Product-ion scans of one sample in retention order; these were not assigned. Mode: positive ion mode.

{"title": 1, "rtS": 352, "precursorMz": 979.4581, "masses": [188.118, 239.239, 382.001, 417.224, 418.222, 420.243, 501.246, 502.242, 555.075, 594.283, 600.270, 663.986, 689.809, 715.693, 798.766, 831.008, 841.347, 922.021, 963.447, 976.469, 977.421, 979.463], "heights": [6, 6, 6, 100, 46, 6, 21, 8, 6, 7, 7, 7, 7, 6, 6, 7, 7, 10, 8, 7, 6, 72]}

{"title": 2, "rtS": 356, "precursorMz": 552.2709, "masses": [173.084, 186.093, 188.107, 189.112, 200.107, 230.079, 244.097, 267.086, 299.309, 309.137, 322.143, 329.133, 332.122, 347.136, 431.194, 432.202, 454.223, 463.219, 464.226, 481.234, 492.248, 522.290], "heights": [11, 4, 100, 14, 5, 5, 11, 3, 5, 4, 11, 5, 3, 7, 59, 21, 4, 34, 13, 4, 3, 4]}

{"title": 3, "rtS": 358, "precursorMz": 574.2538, "masses": [199.143, 220.932, 222.968, 236.153, 287.092, 293.174, 299.315, 306.999, 323.222, 375.338, 411.256, 415.879, 425.074, 437.260, 484.255, 506.700, 522.752, 542.778, 543.356, 544.243, 559.261, 574.251], "heights": [7, 8, 7, 8, 8, 7, 7, 8, 7, 9, 7, 10, 9, 10, 7, 7, 9, 7, 8, 14, 9, 100]}

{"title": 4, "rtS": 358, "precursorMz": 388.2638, "masses": [184.077, 209.097, 211.145, 220.024, 223.106, 237.158, 263.146, 265.157, 266.162, 272.087, 276.052, 281.073, 291.151, 292.130, 295.125, 333.194, 343.207, 360.736, 368.272, 382.005], "heights": [9, 7, 11, 15, 9, 9, 7, 100, 24, 8, 13, 5, 9, 14, 9, 12, 47, 7, 5, 4]}

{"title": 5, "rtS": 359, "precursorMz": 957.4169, "masses": [337.274, 357.138, 396.997, 522.060, 558.746, 574.248, 690.898, 711.420, 900.396, 900.742, 901.398, 902.070, 902.400, 903.392, 903.452, 904.387, 916.448, 918.678, 945.465, 953.831, 955.297, 957.418], "heights": [2, 1, 1, 1, 1, 1, 1, 1, 69, 1, 38, 2, 15, 1, 1, 1, 1, 1, 1, 1, 1, 100]}

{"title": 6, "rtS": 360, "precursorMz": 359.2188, "masses": [186.973, 195.135, 209.083, 216.101, 225.129, 242.031, 244.109, 245.141, 256.100, 266.255, 292.899, 308.232, 317.168, 319.141, 324.221, 359.221], "heights": [12, 7, 7, 4, 4, 5, 5, 6, 8, 9, 5, 7, 10, 6, 2, 100]}

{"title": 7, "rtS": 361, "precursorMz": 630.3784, "masses": [184.079, 196.112, 272.173, 434.153, 452.252, 473.163, 504.280, 510.300, 511.303, 528.312, 529.309, 540.315, 541.313, 542.313, 560.349, 563.336, 580.342, 581.344, 598.350, 599.357, 600.347, 630.380], "heights": [4, 4, 3, 3, 4, 3, 3, 19, 9, 10, 4, 5, 4, 3, 4, 3, 28, 14, 72, 29, 8, 100]}

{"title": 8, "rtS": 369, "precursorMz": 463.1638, "masses": [174.078, 177.032, 184.077, 239.046, 240.052, 247.138, 265.138, 275.006, 278.282, 283.091, 284.293, 308.291, 309.290, 325.182, 351.040, 398.327, 403.222, 407.100, 407.381, 408.091, 428.333, 446.353], "heights": [14, 18, 32, 21, 21, 15, 21, 17, 25, 16, 23, 35, 26, 18, 100, 18, 26, 87, 19, 18, 29, 32]}

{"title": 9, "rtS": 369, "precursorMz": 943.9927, "masses": [258.817, 276.120, 309.125, 347.301, 415.708, 476.253, 515.257, 559.086, 574.753, 624.266, 626.302, 632.357, 646.708, 694.853, 696.827, 699.010, 795.173, 806.500, 824.395, 864.486, 888.427, 944.004], "heights": [53, 54, 53, 51, 65, 83, 100, 48, 62, 46, 52, 71, 54, 58, 48, 55, 46, 47, 50, 60, 60, 87]}

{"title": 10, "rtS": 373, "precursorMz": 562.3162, "masses": [193.046, 194.005, 195.084, 212.106, 213.111, 227.149, 249.161, 279.155, 305.123, 309.163, 316.950, 328.928, 437.242, 456.245, 475.219, 476.254, 481.226, 481.296, 498.297, 502.260, 506.287, 515.254], "heights": [6, 6, 6, 100, 9, 6, 6, 12, 7, 6, 6, 7, 6, 7, 7, 51, 6, 7, 9, 6, 8, 8]}

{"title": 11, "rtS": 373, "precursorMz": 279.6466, "masses": [174.089, 181.027, 201.038, 218.106, 233.128, 236.143, 240.096, 243.112, 265.941, 277.051], "heights": [45, 38, 43, 28, 38, 44, 100, 33, 34, 62]}

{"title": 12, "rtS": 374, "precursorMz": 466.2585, "masses": [198.092, 207.096, 227.143, 268.152, 284.290, 288.142, 303.169, 318.191, 326.297, 331.151, 345.150, 346.177, 347.185, 360.154, 364.192, 378.208, 398.219, 416.227, 417.217, 428.332, 434.232, 466.259], "heights": [20, 13, 24, 13, 17, 13, 26, 27, 14, 14, 13, 100, 33, 12, 25, 14, 14, 29, 37, 13, 32, 58]}

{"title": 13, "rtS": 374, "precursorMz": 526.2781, "masses": [193.101, 238.117, 302.157, 345.167, 346.174, 346.200, 358.182, 359.183, 376.187, 388.194, 389.199, 398.209, 406.198, 416.221, 417.226, 434.229, 458.229, 476.243, 477.249, 494.252, 495.262, 526.275], "heights": [10, 10, 19, 11, 15, 10, 45, 14, 12, 28, 12, 27, 14, 65, 19, 15, 15, 100, 38, 40, 14, 55]}

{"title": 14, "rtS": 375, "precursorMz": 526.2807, "masses": [176.072, 209.137, 308.174, 328.171, 346.182, 358.179, 359.184, 376.194, 388.190, 389.190, 398.211, 399.214, 416.223, 417.220, 434.226, 458.233, 476.244, 477.241, 478.249, 494.256, 495.256, 526.278], "heights": [7, 7, 7, 11, 18, 52, 13, 10, 39, 8, 21, 10, 58, 16, 9, 10, 100, 33, 11, 39, 14, 46]}

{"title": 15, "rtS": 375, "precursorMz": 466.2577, "masses": [204.089, 227.148, 233.133, 252.131, 259.152, 268.158, 278.282, 300.138, 309.296, 318.183, 328.169, 332.174, 346.177, 347.182, 350.295, 364.187, 390.257, 398.213, 403.125, 416.227, 434.227, 466.258], "heights": [12, 13, 12, 12, 17, 14, 14, 15, 16, 18, 17, 15, 100, 34, 19, 13, 17, 22, 12, 21, 36, 15]}

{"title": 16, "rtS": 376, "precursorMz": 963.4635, "masses": [198.087, 349.001, 417.214, 471.718, 473.011, 474.239, 486.190, 592.526, 657.412, 664.311, 671.289, 772.432, 845.898, 904.427, 905.425, 906.434, 913.449, 935.463, 936.477, 937.474, 961.449, 963.464], "heights": [3, 2, 18, 4, 3, 11, 3, 3, 3, 3, 3, 3, 4, 20, 10, 3, 3, 9, 11, 5, 8, 100]}

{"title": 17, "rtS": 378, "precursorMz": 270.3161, "masses": [217.003, 226.250, 238.090, 240.128, 241.990, 251.159, 270.318], "heights": [10, 8, 6, 6, 5, 11, 100]}

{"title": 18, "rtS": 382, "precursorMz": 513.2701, "masses": [174.092, 245.103, 256.094, 272.140, 353.189, 369.228, 405.226, 417.220, 433.214, 435.224, 448.248, 473.241, 475.246, 476.254, 477.264, 478.263, 483.748, 484.251, 484.756, 492.248, 499.276, 499.777], "heights": [7, 7, 8, 8, 7, 13, 7, 9, 7, 11, 7, 9, 9, 100, 26, 8, 11, 9, 8, 8, 11, 17]}

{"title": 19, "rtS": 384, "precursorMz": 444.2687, "masses": [181.122, 205.094, 232.159, 236.166, 244.113, 248.127, 283.096, 311.188, 317.194, 331.131, 346.998, 360.168, 362.191, 363.192, 364.207, 382.243, 385.188, 401.177, 410.224, 412.891, 419.177, 428.296], "heights": [11, 6, 6, 8, 14, 7, 10, 8, 5, 8, 6, 11, 100, 36, 6, 6, 10, 7, 6, 5, 6, 6]}

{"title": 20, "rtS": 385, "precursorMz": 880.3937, "masses": [191.034, 209.099, 250.059, 319.232, 414.902, 451.107, 462.246, 508.331, 529.278, 566.527, 587.279, 597.693, 655.356, 711.922, 722.278, 796.598, 813.190, 820.372, 821.384, 868.449, 878.569, 880.398], "heights": [24, 20, 16, 20, 16, 16, 18, 18, 25, 20, 17, 25, 17, 22, 18, 16, 16, 23, 33, 17, 20, 100]}

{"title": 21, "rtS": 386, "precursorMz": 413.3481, "masses": [175.118, 184.072, 187.108, 194.091, 217.095, 227.054, 230.912, 241.050, 249.085, 261.178, 264.041, 305.209, 320.199, 354.294, 355.207, 393.190, 395.350, 396.319, 397.314, 401.252, 411.205, 413.346], "heights": [15, 33, 13, 19, 18, 12, 17, 11, 26, 15, 13, 11, 15, 35, 13, 15, 16, 40, 22, 15, 14, 100]}

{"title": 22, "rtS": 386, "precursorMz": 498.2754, "masses": [178.090, 179.087, 218.167, 229.041, 236.147, 304.888, 313.274, 314.277, 316.163, 326.273, 348.200, 360.699, 386.192, 434.921, 443.193, 448.246, 462.237, 463.249, 465.232, 476.255, 477.244, 496.366], "heights": [26, 54, 23, 24, 79, 28, 100, 50, 24, 32, 23, 30, 24, 36, 24, 27, 88, 34, 28, 80, 45, 51]}

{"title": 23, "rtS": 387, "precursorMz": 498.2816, "masses": [178.089, 179.089, 188.106, 192.100, 236.151, 242.116, 313.278, 314.293, 348.709, 379.195, 390.239, 418.222, 446.237, 448.247, 449.250, 462.239, 466.261, 467.262, 476.254, 480.277, 496.270, 496.370], "heights": [100, 12, 9, 10, 19, 12, 14, 9, 9, 10, 13, 10, 10, 51, 23, 20, 51, 20, 32, 10, 9, 12]}

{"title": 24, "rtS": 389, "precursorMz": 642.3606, "masses": [177.165, 185.072, 244.106, 269.054, 281.140, 290.186, 294.070, 326.165, 334.274, 339.293, 340.296, 417.209, 477.262, 496.095, 497.284, 530.368, 541.320, 556.771, 558.293, 598.281, 605.430, 614.292], "heights": [17, 17, 18, 23, 21, 18, 18, 18, 19, 100, 45, 17, 21, 17, 19, 17, 26, 19, 18, 19, 18, 17]}

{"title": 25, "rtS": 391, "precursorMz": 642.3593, "masses": [188.091, 201.986, 220.036, 222.875, 245.025, 324.090, 331.167, 338.280, 339.288, 370.137, 415.228, 451.256, 458.226, 461.685, 482.278, 493.095, 540.308, 541.313, 546.996, 559.330, 597.147, 639.404], "heights": [19, 10, 11, 10, 9, 18, 9, 9, 100, 11, 10, 14, 10, 12, 12, 10, 28, 11, 9, 16, 9, 11]}

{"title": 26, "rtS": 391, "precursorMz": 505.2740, "masses": [178.885, 233.158, 236.151, 239.999, 254.164, 276.168, 289.148, 342.207, 354.211, 383.161, 395.275, 419.711, 443.686, 447.239, 454.230, 476.254, 477.259, 478.235, 488.371, 489.337, 491.779, 505.271], "heights": [8, 7, 28, 7, 6, 7, 8, 10, 14, 7, 7, 7, 9, 8, 9, 49, 16, 8, 9, 7, 8, 100]}

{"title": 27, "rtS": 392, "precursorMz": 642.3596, "masses": [181.025, 184.073, 206.100, 226.133, 227.070, 302.137, 322.248, 325.169, 338.271, 339.291, 340.292, 386.978, 402.021, 404.189, 419.211, 471.332, 513.125, 540.312, 569.180, 582.249, 611.843, 640.283], "heights": [11, 20, 10, 15, 15, 15, 15, 17, 10, 100, 14, 11, 11, 11, 11, 12, 12, 23, 12, 15, 13, 11]}

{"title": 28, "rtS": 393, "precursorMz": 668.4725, "masses": [205.164, 208.061, 233.224, 236.149, 241.152, 328.182, 328.671, 334.157, 347.168, 350.188, 371.159, 390.248, 404.206, 418.300, 451.198, 476.263, 496.368, 505.261, 519.311, 647.717, 650.454, 650.502], "heights": [15, 14, 16, 32, 14, 14, 19, 14, 19, 15, 23, 19, 15, 17, 17, 20, 24, 18, 16, 15, 100, 21]}

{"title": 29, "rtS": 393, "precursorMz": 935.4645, "masses": [184.070, 228.967, 319.073, 426.652, 475.219, 476.251, 479.259, 532.189, 534.305, 641.752, 642.367, 688.209, 744.124, 752.417, 832.882, 857.026, 904.404, 907.484, 908.482, 909.492, 933.490, 935.462], "heights": [12, 12, 12, 14, 20, 13, 14, 13, 13, 14, 12, 14, 13, 15, 12, 22, 12, 100, 42, 42, 16, 74]}

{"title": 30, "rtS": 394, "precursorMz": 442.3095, "masses": [169.116, 211.066, 217.164, 230.079, 244.939, 244.972, 249.132, 265.158, 266.160, 315.168, 324.295, 339.209, 343.202, 348.890, 353.293, 360.176, 362.191, 363.206, 401.169, 419.176, 424.080, 439.364], "heights": [10, 6, 7, 6, 8, 7, 6, 100, 10, 6, 6, 6, 41, 6, 7, 15, 16, 7, 6, 13, 6, 7]}

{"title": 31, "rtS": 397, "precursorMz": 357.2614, "masses": [175.147, 183.120, 200.129, 222.085, 224.124, 278.245, 284.271, 313.253, 326.875, 331.154, 337.216, 340.219, 355.312, 357.260], "heights": [8, 4, 10, 5, 6, 3, 6, 6, 6, 6, 4, 6, 5, 100]}

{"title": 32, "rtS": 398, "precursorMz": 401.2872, "masses": [187.143, 227.046, 231.079, 231.212, 236.150, 273.977, 287.064, 288.074, 296.299, 319.216, 339.149, 343.123, 347.159, 358.169, 369.185, 372.230, 382.257, 383.166, 387.886, 399.192, 399.278, 401.285], "heights": [5, 12, 5, 5, 25, 5, 4, 2, 5, 4, 6, 4, 5, 4, 4, 6, 4, 2, 3, 2, 5, 100]}

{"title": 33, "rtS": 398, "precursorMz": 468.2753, "masses": [177.080, 178.076, 198.089, 210.089, 236.169, 253.159, 270.900, 304.170, 314.181, 318.178, 325.796, 335.230, 348.207, 354.266, 357.747, 360.191, 385.288, 390.236, 418.238, 436.250, 437.255, 468.271], "heights": [25, 8, 8, 12, 9, 12, 8, 8, 8, 8, 8, 14, 8, 7, 8, 11, 8, 9, 17, 42, 18, 100]}

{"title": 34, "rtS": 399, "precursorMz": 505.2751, "masses": [184.068, 188.050, 193.058, 206.122, 208.997, 317.193, 353.195, 356.184, 374.074, 418.211, 428.210, 447.248, 459.242, 470.835, 476.254, 477.264, 478.252, 479.272, 480.974, 486.241, 503.490, 505.274], "heights": [4, 2, 2, 2, 2, 2, 2, 2, 3, 2, 2, 2, 2, 2, 17, 9, 2, 2, 2, 2, 2, 100]}

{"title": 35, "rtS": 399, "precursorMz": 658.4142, "masses": [226.170, 280.260, 304.263, 305.199, 322.277, 340.177, 343.064, 352.281, 354.292, 379.237, 396.329, 419.241, 424.319, 440.252, 443.318, 460.340, 461.351, 466.688, 478.351, 479.350, 517.264, 641.364], "heights": [24, 35, 26, 21, 25, 26, 19, 24, 22, 23, 35, 22, 100, 19, 20, 46, 35, 26, 82, 28, 19, 19]}

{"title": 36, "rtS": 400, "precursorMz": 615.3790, "masses": [173.091, 221.113, 281.205, 282.199, 335.199, 359.245, 369.244, 436.303, 462.690, 476.259, 481.326, 482.326, 509.317, 527.326, 528.313, 551.367, 552.357, 579.350, 584.342, 597.364, 598.378, 615.377], "heights": [15, 16, 42, 19, 14, 20, 15, 15, 15, 15, 100, 81, 16, 18, 26, 62, 20, 28, 19, 62, 32, 98]}

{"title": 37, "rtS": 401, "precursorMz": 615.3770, "masses": [260.024, 293.151, 333.242, 339.129, 359.238, 429.219, 481.326, 482.321, 498.252, 503.354, 509.305, 510.340, 527.316, 548.310, 551.363, 552.365, 577.390, 579.360, 597.368, 598.359, 599.388, 615.378], "heights": [19, 24, 14, 15, 15, 14, 100, 32, 18, 15, 20, 18, 40, 14, 38, 18, 21, 17, 77, 41, 20, 69]}

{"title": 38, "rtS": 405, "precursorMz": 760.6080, "masses": [184.074, 195.008, 229.115, 294.180, 295.244, 328.937, 346.881, 374.666, 480.367, 498.381, 499.390, 561.210, 575.502, 576.518, 599.823, 654.458, 676.480, 728.487, 757.322, 757.460, 758.491, 760.609], "heights": [71, 13, 11, 11, 11, 11, 11, 14, 15, 51, 19, 16, 58, 13, 11, 11, 11, 12, 14, 32, 16, 100]}

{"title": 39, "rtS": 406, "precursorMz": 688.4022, "masses": [181.022, 184.073, 185.076, 216.086, 231.120, 242.054, 269.192, 277.117, 301.146, 373.230, 391.304, 393.312, 394.315, 409.046, 426.339, 428.240, 502.347, 505.783, 520.824, 527.711, 604.361, 670.465], "heights": [19, 28, 24, 18, 15, 15, 23, 18, 18, 15, 16, 100, 42, 19, 15, 21, 19, 26, 21, 18, 18, 16]}

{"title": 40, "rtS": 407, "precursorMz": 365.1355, "masses": [189.066, 195.118, 209.116, 235.131, 236.148, 237.114, 245.157, 251.140, 255.208, 256.232, 272.143, 284.290, 285.185, 286.156, 290.211, 293.073, 302.126, 303.167, 316.089, 326.930, 349.182, 365.137], "heights": [8, 14, 30, 12, 21, 9, 9, 9, 50, 16, 14, 15, 12, 9, 14, 15, 13, 15, 9, 11, 14, 100]}

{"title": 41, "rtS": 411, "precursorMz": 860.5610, "masses": [184.074, 231.127, 235.132, 283.015, 352.116, 355.121, 366.142, 476.270, 540.261, 555.374, 561.554, 580.791, 585.293, 643.437, 727.213, 753.424, 756.313, 772.453, 808.598, 824.536, 842.564, 844.563], "heights": [100, 8, 6, 12, 7, 7, 7, 6, 10, 6, 6, 6, 6, 6, 7, 7, 9, 7, 9, 6, 25, 10]}

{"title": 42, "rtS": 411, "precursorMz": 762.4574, "masses": [184.075, 238.123, 314.172, 412.252, 413.247, 421.236, 438.245, 455.374, 498.382, 514.288, 554.291, 572.297, 575.500, 576.496, 584.333, 598.340, 612.328, 630.341, 668.389, 686.406, 687.402, 760.607], "heights": [13, 15, 31, 36, 11, 26, 12, 12, 38, 16, 31, 21, 20, 20, 24, 12, 14, 11, 12, 100, 29, 42]}

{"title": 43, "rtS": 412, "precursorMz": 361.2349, "masses": [177.164, 184.122, 186.094, 209.052, 211.156, 217.074, 244.118, 246.128, 258.126, 259.090, 270.077, 276.942, 296.219, 299.299, 301.179, 309.212, 359.254, 361.235], "heights": [35, 39, 53, 32, 56, 30, 66, 68, 38, 39, 66, 39, 43, 17, 26, 23, 37, 100]}

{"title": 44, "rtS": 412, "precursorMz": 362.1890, "masses": [175.139, 225.076, 230.101, 233.122, 244.074, 244.110, 245.113, 246.128, 246.991, 250.110, 260.865, 274.956, 280.020, 281.175, 298.996, 360.216, 362.189], "heights": [3, 4, 3, 3, 3, 3, 1, 11, 4, 3, 3, 4, 3, 2, 2, 3, 100]}

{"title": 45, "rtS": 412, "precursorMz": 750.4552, "masses": [184.072, 216.096, 227.102, 361.202, 437.030, 442.183, 467.349, 484.366, 526.274, 577.510, 607.590, 646.395, 646.481, 650.464, 655.015, 708.273, 711.948, 734.593, 735.607, 747.484, 748.384, 750.460], "heights": [100, 11, 16, 10, 12, 12, 11, 12, 11, 16, 12, 22, 16, 15, 12, 12, 11, 52, 10, 14, 11, 19]}

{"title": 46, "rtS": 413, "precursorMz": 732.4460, "masses": [184.074, 184.114, 227.057, 279.174, 337.291, 365.139, 454.364, 456.187, 472.362, 473.364, 498.375, 499.352, 512.412, 563.383, 593.402, 609.268, 622.286, 643.274, 685.837, 710.469, 711.497, 729.439], "heights": [100, 5, 4, 4, 7, 7, 4, 4, 15, 6, 4, 5, 5, 5, 4, 5, 4, 4, 5, 6, 9, 10]}

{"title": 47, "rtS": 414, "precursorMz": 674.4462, "masses": [184.072, 219.125, 280.266, 281.265, 313.230, 351.176, 365.112, 376.321, 398.342, 402.339, 414.331, 426.341, 427.341, 428.345, 444.344, 445.344, 446.359, 476.252, 476.384, 520.137, 525.319, 638.342], "heights": [100, 12, 34, 13, 15, 12, 12, 20, 43, 13, 14, 18, 15, 12, 40, 15, 23, 13, 15, 12, 12, 13]}

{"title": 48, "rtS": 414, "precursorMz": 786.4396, "masses": [184.074, 188.094, 189.091, 205.088, 211.980, 220.037, 305.069, 419.505, 440.344, 469.048, 483.367, 484.370, 496.397, 505.273, 507.094, 509.387, 546.761, 613.765, 733.359, 737.587, 783.557, 784.426], "heights": [11, 8, 7, 7, 8, 10, 6, 8, 7, 6, 100, 30, 7, 12, 6, 9, 7, 8, 7, 6, 6, 11]}

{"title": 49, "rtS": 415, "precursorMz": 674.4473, "masses": [184.074, 241.150, 263.234, 280.262, 306.286, 349.068, 372.321, 376.320, 377.185, 377.331, 385.185, 386.303, 394.330, 414.333, 418.033, 426.335, 444.340, 446.363, 449.130, 458.361, 462.354, 641.341], "heights": [100, 15, 28, 90, 14, 15, 18, 35, 16, 34, 16, 17, 17, 44, 14, 40, 57, 37, 14, 22, 22, 14]}

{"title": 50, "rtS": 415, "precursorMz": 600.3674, "masses": [227.131, 282.913, 293.212, 308.163, 310.185, 328.078, 436.281, 454.274, 494.305, 495.301, 506.307, 512.308, 513.318, 524.309, 542.324, 562.327, 564.341, 565.346, 582.355, 583.373, 584.358, 600.367], "heights": [8, 9, 11, 10, 14, 10, 8, 16, 14, 11, 12, 13, 10, 9, 11, 8, 28, 10, 100, 29, 10, 78]}

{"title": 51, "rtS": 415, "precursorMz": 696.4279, "masses": [181.135, 184.074, 229.123, 230.052, 255.175, 296.158, 319.220, 364.204, 377.232, 405.224, 424.671, 449.099, 453.351, 480.735, 495.213, 505.387, 516.105, 517.728, 575.485, 622.405, 635.347, 696.424], "heights": [8, 37, 6, 5, 6, 7, 5, 5, 5, 5, 6, 5, 5, 5, 7, 6, 6, 7, 5, 6, 6, 100]}

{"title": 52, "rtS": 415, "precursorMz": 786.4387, "masses": [184.077, 206.102, 239.229, 240.235, 245.202, 267.124, 364.096, 431.264, 449.199, 483.367, 484.368, 485.385, 505.131, 505.276, 535.038, 556.685, 556.976, 563.498, 702.408, 739.621, 752.784, 770.823], "heights": [33, 21, 11, 10, 9, 12, 13, 9, 11, 100, 29, 10, 13, 10, 10, 13, 14, 10, 13, 11, 10, 11]}

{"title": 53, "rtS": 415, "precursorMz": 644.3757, "masses": [184.073, 188.090, 202.105, 278.107, 280.271, 288.918, 319.233, 322.873, 341.307, 342.306, 348.286, 349.230, 351.243, 399.347, 411.980, 414.333, 444.342, 456.381, 462.360, 504.985, 564.211, 633.848], "heights": [100, 70, 22, 21, 24, 20, 28, 20, 88, 46, 30, 20, 19, 21, 20, 33, 34, 48, 61, 22, 24, 27]}

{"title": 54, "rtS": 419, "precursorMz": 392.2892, "masses": [192.029, 195.113, 199.113, 226.108, 234.122, 236.149, 259.165, 263.106, 264.187, 276.165, 282.201, 285.150, 289.207, 290.841, 295.280, 297.218, 305.168, 333.215, 337.195, 369.810, 370.227, 387.242], "heights": [23, 22, 24, 33, 25, 100, 17, 38, 26, 27, 27, 27, 31, 18, 17, 24, 24, 30, 22, 39, 25, 17]}

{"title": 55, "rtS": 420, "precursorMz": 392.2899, "masses": [172.038, 194.118, 198.089, 202.103, 236.147, 276.049, 277.154, 283.195, 296.188, 332.218, 333.167, 333.225, 337.211, 356.184, 358.310, 363.307, 366.664, 375.271, 377.162, 377.185, 386.248, 390.330], "heights": [44, 39, 42, 38, 45, 24, 52, 76, 44, 26, 52, 100, 48, 53, 42, 35, 62, 40, 37, 45, 45, 66]}

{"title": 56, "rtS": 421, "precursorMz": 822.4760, "masses": [167.147, 196.006, 220.037, 230.089, 255.083, 289.151, 337.274, 413.197, 419.201, 501.263, 501.392, 502.404, 519.405, 520.403, 521.381, 521.443, 522.370, 535.289, 805.275, 805.448, 807.578, 808.478], "heights": [7, 7, 8, 8, 9, 10, 15, 8, 8, 9, 24, 11, 100, 31, 29, 8, 8, 8, 8, 8, 8, 8]}

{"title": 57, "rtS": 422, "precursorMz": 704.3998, "masses": [184.075, 185.076, 191.112, 212.054, 242.064, 260.076, 261.078, 267.172, 278.087, 279.095, 375.302, 376.307, 377.320, 378.321, 446.348, 668.379, 669.382, 670.391, 671.388, 686.394, 688.398, 689.405], "heights": [62, 10, 8, 15, 13, 100, 13, 11, 67, 12, 22, 13, 34, 10, 8, 46, 18, 53, 12, 12, 18, 8]}

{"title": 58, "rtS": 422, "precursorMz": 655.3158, "masses": [200.134, 227.044, 283.107, 313.118, 369.177, 380.149, 380.237, 392.194, 411.035, 431.064, 457.079, 463.143, 480.375, 487.133, 498.384, 543.188, 544.194, 549.329, 558.854, 599.254, 600.271, 655.313], "heights": [12, 14, 24, 45, 49, 14, 16, 14, 18, 20, 12, 13, 25, 22, 15, 100, 34, 12, 12, 89, 12, 40]}

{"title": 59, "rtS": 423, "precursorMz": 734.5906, "masses": [184.071, 236.144, 237.151, 269.163, 297.145, 309.137, 453.247, 454.359, 472.362, 473.360, 474.376, 475.388, 480.361, 498.375, 499.372, 592.518, 628.304, 674.425, 697.546, 731.355, 732.567, 734.594], "heights": [20, 10, 9, 7, 8, 8, 7, 19, 47, 10, 46, 9, 11, 18, 8, 12, 7, 8, 9, 8, 11, 100]}

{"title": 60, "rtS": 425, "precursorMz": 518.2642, "masses": [258.150, 260.990, 310.140, 337.024, 367.197, 367.702, 393.084, 403.198, 417.223, 419.202, 449.158, 449.269, 465.003, 475.247, 476.250, 488.740, 489.241, 501.243, 502.269, 502.336, 516.252, 518.264], "heights": [1, 1, 1, 1, 2, 1, 3, 1, 1, 1, 1, 1, 1, 1, 1, 3, 1, 1, 1, 1, 1, 100]}

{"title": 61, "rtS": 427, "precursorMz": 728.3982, "masses": [184.071, 233.092, 252.138, 302.081, 318.080, 319.083, 340.705, 348.288, 375.068, 433.304, 467.372, 578.244, 590.266, 608.372, 624.466, 639.410, 640.667, 676.479, 711.270, 725.893, 726.482, 728.398], "heights": [19, 8, 7, 8, 27, 10, 10, 12, 8, 14, 10, 8, 7, 8, 8, 7, 8, 7, 8, 8, 9, 100]}

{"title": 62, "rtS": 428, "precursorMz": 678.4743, "masses": [184.070, 185.081, 228.079, 247.212, 291.253, 305.144, 331.013, 337.275, 347.166, 409.171, 418.249, 441.263, 445.244, 497.396, 498.373, 527.275, 527.323, 577.553, 621.231, 676.307, 676.440, 676.830], "heights": [91, 64, 38, 37, 42, 37, 36, 47, 43, 100, 60, 45, 33, 32, 49, 40, 41, 38, 44, 36, 33, 41]}

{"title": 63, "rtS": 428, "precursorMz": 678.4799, "masses": [170.084, 184.073, 236.152, 247.207, 251.989, 257.085, 291.235, 349.217, 396.251, 400.234, 418.251, 419.264, 476.257, 493.545, 504.231, 505.264, 527.212, 528.204, 559.255, 578.516, 598.210, 676.412], "heights": [19, 100, 19, 31, 21, 20, 81, 23, 19, 29, 54, 23, 20, 18, 17, 17, 17, 21, 17, 16, 21, 27]}

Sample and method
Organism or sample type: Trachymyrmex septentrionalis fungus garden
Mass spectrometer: maXis
Study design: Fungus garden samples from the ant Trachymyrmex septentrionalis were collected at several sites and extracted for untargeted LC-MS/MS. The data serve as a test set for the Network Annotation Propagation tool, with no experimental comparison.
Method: C18 reversed phase, ESI, maXis Q-TOF
Material: fungus garden
Extract: dichloromethane/methanol
Title: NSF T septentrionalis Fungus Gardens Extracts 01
